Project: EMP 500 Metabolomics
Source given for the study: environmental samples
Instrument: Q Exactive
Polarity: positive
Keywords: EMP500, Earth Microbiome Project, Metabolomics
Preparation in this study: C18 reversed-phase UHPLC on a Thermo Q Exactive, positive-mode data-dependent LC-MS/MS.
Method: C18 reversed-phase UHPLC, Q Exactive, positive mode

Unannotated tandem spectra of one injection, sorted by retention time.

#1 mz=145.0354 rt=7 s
84.960 100
122.019 56
102.970 27
120.981 12
99.044 12
100.112 6
97.008 5

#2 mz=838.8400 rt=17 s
226.952 100
158.964 47
90.977 39
362.927 20
430.914 14
294.939 5

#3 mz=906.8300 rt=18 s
226.952 100
158.964 45
90.977 44
362.927 22
430.914 15

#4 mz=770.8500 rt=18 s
226.952 100
90.977 50
158.964 46
362.927 18
430.914 6
294.938 5
80.948 5

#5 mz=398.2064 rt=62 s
303.132 100
285.121 36
267.155 23
285.165 20
208.059 12
304.134 11

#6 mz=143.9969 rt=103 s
84.960 100
122.019 23
102.970 23
79.018 10
120.981 9
88.023 6
56.965 4

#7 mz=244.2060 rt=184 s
244.207 100
226.217 73
100.076 13
226.183 11
86.060 6
227.220 5

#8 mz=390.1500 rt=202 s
149.024 100
251.092 33
207.102 17
136.062 13
321.038 11
328.027 9
266.094 9
363.124 9
105.034 9
97.065 8
358.147 8

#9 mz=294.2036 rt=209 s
294.204 100
276.196 15
107.085 11
278.075 10
81.070 10
249.129 9
80.948 9
109.101 9
135.081 9
121.065 8
95.086 8
82.945 8
276.100 8
93.070 8
277.216 8
173.133 7
156.996 7
57.070 7
133.065 6
125.096 6
135.117 6
109.065 6

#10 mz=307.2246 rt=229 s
307.222 100
249.182 82
80.948 20
250.187 5
89.060 5
289.215 5
238.865 4
261.091 4

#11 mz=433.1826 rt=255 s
405.162 100
133.065 56
387.152 22
119.086 13
406.166 11
423.173 9
134.068 9
281.138 9
351.130 5
135.080 4

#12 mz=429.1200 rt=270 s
371.163 100
80.948 23
372.167 13

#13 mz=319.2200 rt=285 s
319.221 100
245.096 10
273.090 9
71.086 9
217.102 9
85.101 8
57.070 8
95.085 7
80.948 6
109.101 6
269.229 6
81.070 5
83.086 5
69.070 4

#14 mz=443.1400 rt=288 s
385.179 100
80.948 24
254.139 23
386.182 12
236.128 8
190.123 5

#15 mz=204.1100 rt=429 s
162.043 100
204.111 56
162.103 18
139.027 15
163.098 7
138.055 7
56.965 6
181.005 6
186.103 5
121.076 5
90.977 5
121.016 4
197.079 4

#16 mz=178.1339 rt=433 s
116.972 100
139.988 48
138.103 15
98.961 9
57.935 5
121.076 5
126.066 4

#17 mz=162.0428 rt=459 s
162.043 100
139.027 97
121.016 90
122.071 13
90.977 12
121.076 12
122.084 9
145.076 4

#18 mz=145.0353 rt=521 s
84.960 100
122.019 51
102.970 24
121.966 11
120.981 11
99.044 7
97.008 4

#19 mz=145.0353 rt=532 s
84.960 100
122.019 46
102.970 25
120.981 12
99.044 10
121.966 7
71.049 5

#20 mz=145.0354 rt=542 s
84.960 100
122.019 48
102.970 23
99.044 11
120.981 11
121.966 6

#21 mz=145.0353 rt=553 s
84.960 100
122.019 54
102.970 22
120.981 11
99.044 10
121.966 6
97.008 5
56.965 4

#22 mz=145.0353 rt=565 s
84.960 100
122.019 58
102.970 24
120.981 10
99.044 9
121.966 5
97.008 5
